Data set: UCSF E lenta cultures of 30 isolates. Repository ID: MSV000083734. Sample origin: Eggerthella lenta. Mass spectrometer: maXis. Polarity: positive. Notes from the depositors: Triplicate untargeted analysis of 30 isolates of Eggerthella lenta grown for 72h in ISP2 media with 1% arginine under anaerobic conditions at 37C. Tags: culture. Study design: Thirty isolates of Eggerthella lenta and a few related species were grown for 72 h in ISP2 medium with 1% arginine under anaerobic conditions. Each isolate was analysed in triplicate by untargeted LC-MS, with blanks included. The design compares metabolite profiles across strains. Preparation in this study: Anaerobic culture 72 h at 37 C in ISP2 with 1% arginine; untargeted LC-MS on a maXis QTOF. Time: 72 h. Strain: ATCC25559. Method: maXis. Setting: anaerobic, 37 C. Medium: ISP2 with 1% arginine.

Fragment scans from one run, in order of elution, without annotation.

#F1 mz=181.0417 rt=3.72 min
m/e	relative abundance
75.0265	2201
97.9657	290
114.9529	657
123.9836	303
130.9832	533
132.9860	358
133.0129	401
140.0163	2081
148.9968	380
149.0203	1493
149.0449	443
151.0224	512
153.1370	443
158.0249	9999
159.0230	1113
167.0313	5307
168.0297	443
170.9592	345

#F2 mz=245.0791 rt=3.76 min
m/e	relative abundance
102.9954	847
105.0709	1302
109.0626	635
121.0988	668
131.0830	651
142.0771	716
147.0553	700
150.0185	782
158.0240	635
159.0251	619
167.0840	733
181.0593	684
191.1820	749
206.0584	847
213.1113	619
222.0937	635
238.0510	635
245.0802	9999

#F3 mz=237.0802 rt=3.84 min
m/e	relative abundance
109.0639	1330
133.0129	3459
191.0000	1634
192.0031	1141
193.0157	6332
194.0193	2167
194.9990	1330
198.9574	1122
207.0348	2890
209.0102	5532
210.0121	2414
211.0240	4257
213.0238	2243
221.0498	1483
225.0445	8324
227.0240	5322
228.0252	1388
237.0807	9999

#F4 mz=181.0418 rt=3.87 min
m/e	relative abundance
75.0266	1053
91.0575	551
112.0724	464
114.9513	2319
132.9656	589
133.0148	560
140.0129	1749
148.9928	512
149.0217	4155
149.0419	1459
151.0005	464
158.0248	9999
159.0183	2329
167.0080	493
167.0316	3361
168.0225	2946
171.0340	464
174.9189	850

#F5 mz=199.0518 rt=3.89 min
m/e	relative abundance
75.0267	457
97.0991	434
114.9517	984
123.0798	691
132.9630	516
132.9841	727
137.0970	481
141.0017	1406
150.0148	551
150.9747	680
158.0240	551
159.0143	1431
168.0205	1535
173.0989	551
176.0353	598
188.9713	6191
190.9516	9999
192.9295	1055

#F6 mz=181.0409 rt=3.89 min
m/e	relative abundance
75.0257	1859
114.9525	3410
115.9511	925
123.0808	1285
132.9642	2466
133.0140	754
140.0126	893
141.0066	1137
144.9103	797
149.0196	3964
150.0101	2634
150.9788	946
158.0240	9999
159.0152	5058
160.0052	1127
167.0314	4982
168.0207	9521
169.0145	2008

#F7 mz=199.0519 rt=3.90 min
m/e	relative abundance
107.0746	923
114.9527	3889
131.9999	2612
134.9482	982
141.0060	1434
150.0086	1493
152.9166	884
159.0169	1512
160.0044	1493
167.0942	962
168.0191	8056
170.9635	1808
174.9185	4106
176.0356	1767
188.9706	9999
190.0418	2298
190.9513	8251
192.9292	2024

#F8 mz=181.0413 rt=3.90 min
m/e	relative abundance
75.0244	2156
114.9531	937
123.0438	688
131.9987	1276
132.9626	1163
140.0159	1276
142.0050	869
149.0204	3757
150.0119	1908
150.9736	767
156.1392	745
158.0242	9999
159.0165	2438
159.9690	779
167.0322	6874
168.0217	7460
169.0180	1444
176.0373	2291

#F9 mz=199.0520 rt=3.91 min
m/e	relative abundance
75.0247	2337
90.0595	1474
114.9529	3957
123.0831	1258
131.9967	1511
133.9662	2123
150.9722	1835
152.9264	1367
153.0272	1402
159.0162	3525
168.0199	3200
173.1309	1655
181.1036	1330
181.1202	1258
187.1025	1511
188.9695	9999
190.9525	5790
197.1296	1258

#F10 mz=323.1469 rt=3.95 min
m/e	relative abundance
114.9520	173
125.0554	212
130.9839	176
139.0082	191
172.9379	179
197.0897	206
233.1069	421
247.0574	185
251.1252	203
279.0209	648
279.1279	263
289.2207	206
297.0338	1067
299.0103	251
315.0430	663
315.1115	182
321.2006	260
323.1465	9999

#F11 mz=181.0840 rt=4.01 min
m/e	relative abundance
75.0249	1594
114.9539	1177
130.9843	1058
131.9985	1177
132.9615	1505
139.9642	820
140.0178	745
141.9533	1103
149.0198	2578
150.0171	1416
153.1446	1043
158.0243	9999
159.0255	2578
159.9716	879
161.0237	641
167.0294	9120
168.0187	2369
168.1618	641

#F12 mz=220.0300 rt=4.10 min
m/e	relative abundance
118.9946	900
120.9968	439
133.0152	677
159.0336	298
160.9535	506
162.9702	1302
164.9853	1034
168.7908	320
170.0112	312
178.9641	848
180.9813	305
189.0204	1286
191.0020	9999
194.9971	424
196.9743	461
197.1056	424
207.0324	9115
209.0112	7211

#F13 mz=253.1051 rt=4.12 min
m/e	relative abundance
82.0672	4234
84.0841	5059
84.9588	4470
107.0889	5413
113.0395	4588
123.0788	7647
124.0782	9999
162.0911	9410
167.0842	5413
170.0009	5294
171.1193	5646
184.0115	5646
186.9521	5884
188.0341	6587
193.0267	4940
211.1392	5532
214.9123	5532
229.1065	5059

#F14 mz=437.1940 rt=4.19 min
m/e	relative abundance
102.0619	445
129.1025	445
132.1047	578
169.0608	578
178.0583	400
215.0591	423
225.1485	578
241.1084	423
245.1121	445
250.0406	512
253.0727	445
271.0859	723
278.1841	1001
288.9819	467
326.1246	456
336.2022	478
415.1987	434
437.1939	9999

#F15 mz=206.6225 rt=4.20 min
m/e	relative abundance
84.9605	2519
93.9977	904
125.9872	1836
147.1193	795
149.0716	657
153.0217	904
155.0372	904
156.0306	657
165.1022	767
166.0942	850
169.0379	740
171.0305	712
178.9698	876
189.0233	1096
191.0025	9999
192.0065	1041
192.9994	1096
198.9583	904

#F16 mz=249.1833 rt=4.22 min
m/e	relative abundance
91.0563	550
109.0968	564
111.0786	899
113.0287	510
114.9486	443
128.0537	470
135.0833	712
136.0529	604
178.9952	429
179.0984	429
191.0007	899
197.0130	470
205.1244	456
220.9935	496
225.0766	671
226.0516	631
231.0992	443
249.1848	9999

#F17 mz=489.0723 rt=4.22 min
m/e	relative abundance
110.9742	293
123.0466	424
157.0199	301
166.0362	301
181.0852	424
183.0612	285
195.0991	431
197.0806	480
249.0746	326
249.1708	269
272.9991	309
309.1806	326
333.0151	293
361.0092	301
421.2475	277
471.0835	277
487.1127	334
489.0721	9999

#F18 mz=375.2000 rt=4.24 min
m/e	relative abundance
151.0221	418
153.0355	412
155.0152	332
179.0531	643
195.0870	482
211.0794	711
266.9978	687
268.0000	346
285.0070	734
302.1334	340
343.1734	2868
344.1763	985
355.0706	2707
356.0697	680
357.0700	730
358.1966	2729
359.2000	720
375.2012	9999

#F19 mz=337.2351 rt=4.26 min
m/e	relative abundance
113.0575	553
120.0790	626
123.0808	801
145.0459	539
149.0594	568
171.0004	640
191.0013	597
209.0762	640
216.0186	539
221.9358	597
224.0251	1063
254.1246	539
268.9799	568
269.1054	582
321.2139	539
321.2401	524
335.1502	888
337.2359	9999

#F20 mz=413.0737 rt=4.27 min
m/e	relative abundance
85.0262	405
102.9997	491
118.0940	501
119.0874	3044
125.0609	655
151.0235	395
154.0983	376
157.0473	376
163.0679	376
181.0822	453
224.1065	376
265.1152	462
278.0467	434
371.1308	511
396.1376	472
401.0295	443
411.2019	751
413.0728	9999

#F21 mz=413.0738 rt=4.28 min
m/e	relative abundance
98.9771	628
107.0869	385
119.0845	727
120.0872	771
123.0564	573
125.0352	396
133.0865	385
135.0805	441
138.9290	385
151.0793	452
153.0265	385
178.1663	561
225.9944	539
284.9727	396
371.2118	463
411.0937	969
411.2323	485
413.0732	9999

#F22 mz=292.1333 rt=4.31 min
m/e	relative abundance
79.0529	8528
91.0547	5291
96.9983	5291
103.0594	9409
115.0549	5586
123.0450	8229
136.0488	6321
143.0735	9850
145.0816	6616
154.0620	5145
192.0657	5145
201.0815	9118
207.0651	5586
231.1104	5291
242.0089	5291
246.1273	9999
268.0550	5145
270.1724	5586

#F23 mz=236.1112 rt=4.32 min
m/e	relative abundance
75.0263	1088
93.0451	2114
113.0625	1299
115.0049	1238
118.0667	1268
119.0900	1540
121.0180	1148
146.0568	1238
155.0011	1268
170.9459	1208
177.0909	1238
179.0375	1481
182.0360	1238
187.1015	1178
188.1083	2507
220.0800	1420
224.0245	1450
236.1094	9999

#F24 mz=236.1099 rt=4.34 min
m/e	relative abundance
120.9342	1319
121.0127	1352
123.0414	1155
126.0598	1352
159.0138	1485
170.9123	1518
178.0480	1286
179.0696	1914
180.0507	1420
181.0515	2178
195.0862	1551
206.9828	1749
215.0240	3596
223.0331	1352
224.0292	9999
225.0436	2278
226.9556	1286
236.1074	7392

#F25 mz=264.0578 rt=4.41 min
m/e	relative abundance
132.0443	1028
133.0608	1005
164.9835	1435
191.0028	1961
198.9773	1053
199.9370	885
207.0329	3708
208.0296	1172
209.0136	1291
219.1418	1077
223.0627	2009
223.0905	933
224.0657	2558
224.9837	1053
225.0413	9999
226.0450	2440
227.0338	1172
244.1137	885

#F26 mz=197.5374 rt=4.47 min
m/e	relative abundance
75.0258	2395
76.0277	397
114.9520	1153
130.9819	1276
132.9631	707
133.0145	629
148.9941	599
151.0230	1167
166.9997	337
169.0355	400
172.9436	453
177.0294	677
186.0299	9999
187.0272	1104
188.9706	1164
189.9671	329
195.0345	5507
196.0251	778

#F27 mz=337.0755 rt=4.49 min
m/e	relative abundance
191.0005	473
205.0161	227
207.0329	461
209.0114	260
225.0427	307
226.0428	178
248.9896	588
265.0203	715
267.0018	327
281.0526	1461
282.0515	294
283.0327	529
284.0318	194
297.0818	354
299.0630	2729
300.0615	752
301.0621	292
337.0753	9999

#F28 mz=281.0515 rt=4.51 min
m/e	relative abundance
176.9850	604
179.0009	940
191.0014	3051
192.0010	602
194.9958	663
205.0168	2024
207.0324	1416
209.0119	1520
223.0279	765
225.0431	1975
248.9890	5742
249.9897	953
265.0210	4841
266.0205	1037
266.9997	5805
267.9998	1151
268.9968	638
281.0520	9999

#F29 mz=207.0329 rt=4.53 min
m/e	relative abundance
118.9970	622
133.0134	1158
151.0248	277
160.9555	741
162.9699	1055
164.9840	859
169.0330	272
175.9792	345
176.9855	356
178.9658	568
180.9773	366
189.0211	580
191.0014	8847
192.0015	1723
192.9988	492
194.9955	222
196.9751	370
207.0331	9999

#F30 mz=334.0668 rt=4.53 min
m/e	relative abundance
75.0260	1204
130.9837	1235
177.0238	1166
186.0295	5136
188.9719	2218
191.0020	2121
195.0347	3239
205.0030	1294
207.0324	6103
208.0336	1493
209.0117	1500
223.0644	9999
224.0660	1850
225.0445	8407
226.0441	1355
281.0522	2162
299.0616	2844
334.0661	1273

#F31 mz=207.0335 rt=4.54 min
m/e	relative abundance
75.0257	647
117.0202	398
133.0152	1188
151.0244	775
160.9542	470
162.9702	536
164.9854	712
178.9664	578
180.9436	305
186.0288	652
189.0234	335
191.0016	8817
192.0023	1550
192.9981	512
194.0134	407
194.9988	655
196.9772	724
207.0321	9999

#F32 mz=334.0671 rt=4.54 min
m/e	relative abundance
186.0294	3901
188.9714	1899
191.0010	3181
195.0341	2123
205.0019	1706
206.9809	1616
207.0331	6933
208.0337	1919
209.0108	1992
223.0642	9999
224.0647	2446
224.9915	1110
225.0442	7968
226.0452	1139
248.9898	926
265.0234	1160
281.0525	1899
299.0636	2568

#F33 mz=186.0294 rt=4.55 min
m/e	relative abundance
75.0266	5351
109.0626	531
114.9532	1017
115.0064	708
126.9680	561
127.0772	782
130.9833	1741
132.9635	1210
132.9775	1091
133.0133	1224
146.9628	531
151.0252	1903
155.0493	561
169.0051	663
170.0684	634
176.0609	634
177.0256	2049
186.0298	9999

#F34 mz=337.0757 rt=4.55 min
m/e	relative abundance
186.0294	272
187.0287	202
191.0020	195
195.0350	187
196.0305	142
207.0313	225
223.0627	340
224.0383	125
224.0647	249
225.0457	340
226.0618	128
281.0519	339
297.0812	304
299.0629	921
300.0596	279
301.0584	154
335.2200	307
337.0760	9999

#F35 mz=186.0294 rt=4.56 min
m/e	relative abundance
75.0259	361
84.9595	452
109.0662	215
125.0640	181
125.0981	203
130.9832	333
143.0824	186
145.0045	192
149.0181	203
150.9766	203
161.1090	305
167.0013	181
169.0072	186
177.0236	3144
178.0226	660
179.0028	485
180.0113	237
186.0289	9999

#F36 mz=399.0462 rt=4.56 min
m/e	relative abundance
114.9541	1431
130.9842	2127
148.9954	816
170.9593	724
188.9726	4108
205.0013	3144
206.9807	2002
207.9844	713
223.0115	1725
224.9921	2329
241.0260	1349
353.0389	3923
354.0364	500
371.0490	9999
372.0522	2219
373.0468	1681
389.0611	696
399.0451	702

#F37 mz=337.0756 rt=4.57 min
m/e	relative abundance
186.0327	121
187.0289	191
191.0000	141
196.0345	115
209.0317	114
223.0647	158
224.0370	93
225.0595	213
226.0439	137
265.0197	140
281.0510	265
297.0817	138
299.0638	510
300.0658	170
301.0588	158
335.0668	133
335.2206	207
337.0752	9999

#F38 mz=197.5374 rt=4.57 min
m/e	relative abundance
75.0260	2344
99.9280	438
114.9520	1350
130.9828	1484
132.9624	1221
133.0130	1438
148.9940	801
150.0443	690
151.0214	994
167.0038	795
177.0238	1566
186.0294	9999
187.0284	2337
188.9734	1625
190.9497	801
190.9978	532
195.0340	4519
196.0298	1274

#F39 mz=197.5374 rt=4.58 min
m/e	relative abundance
75.0260	1017
114.9530	318
130.9832	939
133.0128	254
148.9944	303
149.0442	310
151.0250	279
177.0252	1346
178.0249	252
186.0294	9999
187.0284	1719
188.0224	486
188.9712	568
195.0347	6406
196.0314	1163

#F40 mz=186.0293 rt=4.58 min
m/e	relative abundance
75.0286	799
76.0296	649
84.9557	528
86.0991	513
91.0558	754
114.9521	558
117.0669	814
118.9848	543
128.9559	573
130.9840	1041
134.0600	1222
139.0387	618
144.9779	558
149.0441	799
150.9722	513
174.8927	513
177.0269	618
186.0302	9999

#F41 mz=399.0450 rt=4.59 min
m/e	relative abundance
114.9525	815
130.9844	1229
188.9709	4162
205.0026	2451
206.9815	3235
207.9808	778
223.0150	1915
224.0161	531
224.9937	2012
241.0233	950
243.0036	751
262.9881	590
353.0423	3894
371.0507	9999
372.0544	2468
373.0498	1277
389.0631	676
399.0458	788

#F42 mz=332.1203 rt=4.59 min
m/e	relative abundance
75.0263	1920
186.0285	1438
191.0017	2754
195.0363	748
206.9809	1416
207.0324	8900
208.0334	1517
209.0136	2037
223.0111	1247
223.0637	9999
224.0647	1395
224.9939	1183
225.0446	7499
226.0421	1019
248.9888	727
281.0527	1438
299.0647	3034
300.0634	881

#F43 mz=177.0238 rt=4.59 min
m/e	relative abundance
75.0292	3020
114.9523	2348
116.0301	4025
122.0695	2685
131.0635	1410
133.0114	1811
133.1138	2080
135.0508	2348
149.0454	2954
149.0973	1946
153.0018	2617
169.0094	2617
177.0208	9999

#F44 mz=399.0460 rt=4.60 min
m/e	relative abundance
114.9530	553
123.0429	413
148.9917	440
188.9710	1975
205.0004	1308
206.9829	1042
223.0114	919
224.9927	516
241.0248	1260
353.0424	2624
354.0443	673
355.0374	526
357.0783	413
371.0511	9999
372.0541	1742
373.0449	1003
389.0604	663
399.0454	506

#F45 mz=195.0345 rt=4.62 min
m/e	relative abundance
75.0259	4189
98.9859	753
114.9532	3029
130.9846	3418
133.0140	2588
135.0438	3281
138.0538	676
138.0705	830
143.9278	676
147.0697	618
149.0430	1506
163.0425	734
169.0309	656
183.0581	850
186.0291	9999
187.0201	830
189.0646	695
195.0339	5058

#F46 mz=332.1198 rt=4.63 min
m/e	relative abundance
114.9542	1272
186.0284	3225
188.9760	1975
191.0001	3069
195.0342	2311
206.9812	1686
207.0331	5893
208.0308	1083
209.0277	937
223.0359	1651
223.0657	9999
224.0681	2098
225.0428	8896
226.0459	1038
281.0536	1697
283.0291	1105
299.0628	3425
300.0646	1373

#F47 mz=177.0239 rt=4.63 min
m/e	relative abundance
76.0262	3684
79.0535	5395
93.0364	4472
109.1056	6840
114.9524	4472
116.0666	3816
130.0655	4868
133.0161	3684
135.9269	6576
137.0952	3684
138.9256	4604
149.0477	4211
149.0955	9735
152.0231	4868
155.0434	9999
155.9780	3816
162.0194	5131
167.0644	4472

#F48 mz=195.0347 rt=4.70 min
m/e	relative abundance
75.0251	1836
100.0836	385
114.1098	507
114.9512	710
119.0868	598
130.9854	1125
132.9620	649
133.0858	507
137.0967	477
149.0471	558
154.9625	426
176.9634	446
177.0268	953
184.0512	467
186.0301	9887
186.1214	426
188.0126	517
195.0342	9999

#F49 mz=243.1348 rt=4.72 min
m/e	relative abundance
93.0687	694
97.0298	710
103.0407	836
123.0788	583
157.0240	583
160.8977	568
167.1049	820
178.0347	867
186.0261	1136
189.1604	726
192.0951	631
195.0380	615
198.0063	615
201.1277	631
203.0702	568
226.0500	962
227.1236	615
243.1367	9999

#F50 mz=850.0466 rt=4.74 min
m/e	relative abundance
155.0668	639
165.1019	572
198.0857	812
230.9319	599
253.0709	852
299.9316	812
315.0516	839
319.9356	959
353.0333	652
360.0489	599
441.7081	612
649.9166	612
675.9753	1078
695.9879	692
807.9943	9999
809.0116	945
846.4109	599
850.0473	2143

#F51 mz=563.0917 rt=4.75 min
m/e	relative abundance
89.0622	818
97.0661	994
111.0856	799
113.0350	857
183.1025	760
187.0172	877
198.0482	760
209.0575	838
209.0782	1189
270.9191	760
323.1499	955
337.0753	1111
389.1236	838
396.0190	916
421.9800	877
491.0511	838
531.1045	799
563.0944	9999

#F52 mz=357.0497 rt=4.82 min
m/e	relative abundance
123.0126	3691
123.0366	2619
153.0939	2798
159.0387	2440
171.0386	3034
210.0910	2678
281.0591	3808
299.0623	6728
312.9555	2500
313.1952	2558
318.2225	3154
319.2700	3034
324.9871	5356
341.0200	9999
343.0096	3215
349.8810	2500
355.1561	3808
355.1898	3808

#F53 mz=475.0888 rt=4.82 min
m/e	relative abundance
115.0621	867
130.9825	820
137.0577	820
145.0233	796
188.9742	1897
196.1105	937
206.9874	1147
217.1601	843
223.0155	843
224.9977	1171
246.9587	1616
262.9862	960
269.0231	960
342.9429	890
387.1508	2201
427.0597	890
473.2382	820
475.0873	9999

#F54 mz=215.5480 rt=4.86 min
m/e	relative abundance
93.0393	992
114.9522	1736
130.9848	1116
133.0117	1157
157.0233	1136
169.0136	1817
169.9944	1136
173.0995	1033
176.0652	950
179.0015	1509
186.0305	5600
187.0202	2148
188.9719	1095
190.9511	847
195.0360	9794
195.2175	971
196.0251	9999
204.0398	9232

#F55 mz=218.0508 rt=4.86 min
m/e	relative abundance
75.0238	1238
91.0569	2971
114.9498	5883
174.9156	1207
178.0141	1795
186.0315	9535
187.0185	6469
188.9703	4179
189.0048	1238
190.9695	1332
195.0366	5727
196.0225	9999
197.0155	4953
199.1453	1332
204.0400	9999
204.1510	1672
205.0407	1610
206.9871	1424

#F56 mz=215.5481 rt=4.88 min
m/e	relative abundance
90.9030	1003
99.0464	737
114.9532	1520
123.0800	1210
131.9315	929
133.9265	1091
177.0237	1194
181.1266	959
186.0291	9999
187.0198	2610
188.9721	708
191.9569	708
195.0334	3791
196.0221	3894
197.0171	988
204.0427	3894
205.0296	1077
206.9848	944

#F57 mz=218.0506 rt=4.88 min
m/e	relative abundance
75.0248	1789
83.0846	1030
91.0585	2157
161.9867	1323
169.0077	1765
177.0240	2917
177.1294	1030
178.0102	1127
186.0294	2181
187.0287	2427
188.9718	3405
190.9500	2009
195.0342	5932
196.0258	8212
197.0137	1422
204.0401	9999
209.0121	2009
216.0530	1396

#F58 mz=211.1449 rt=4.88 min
m/e	relative abundance
83.0856	1042
84.0462	936
86.0994	989
98.0590	1658
114.0938	909
115.0007	749
119.0870	1150
125.9901	1203
131.9320	775
151.1441	936
152.1142	882
153.0465	962
170.1208	856
176.9836	749
178.9746	856
195.1062	722
200.0045	882
211.1461	9999

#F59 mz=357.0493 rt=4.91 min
m/e	relative abundance
91.0571	5229
111.0450	3852
123.0421	6699
134.0420	3852
151.1118	4677
167.0905	4494
187.0286	7157
197.0736	5595
225.0731	5869
251.9748	4677
266.9978	5688
299.0568	5414
314.1259	4311
324.9881	9999
341.0243	4953
343.0242	5595
345.0006	4311
355.1755	4035

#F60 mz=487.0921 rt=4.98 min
m/e	relative abundance
86.0615	286
86.0968	337
101.0599	274
123.0467	216
127.0791	165
195.0873	157
209.0781	239
223.0634	231
225.0618	176
227.0401	192
251.1320	208
371.0601	180
385.2273	196
431.0876	204
431.1157	227
485.1161	592
485.3126	259
487.0928	9999
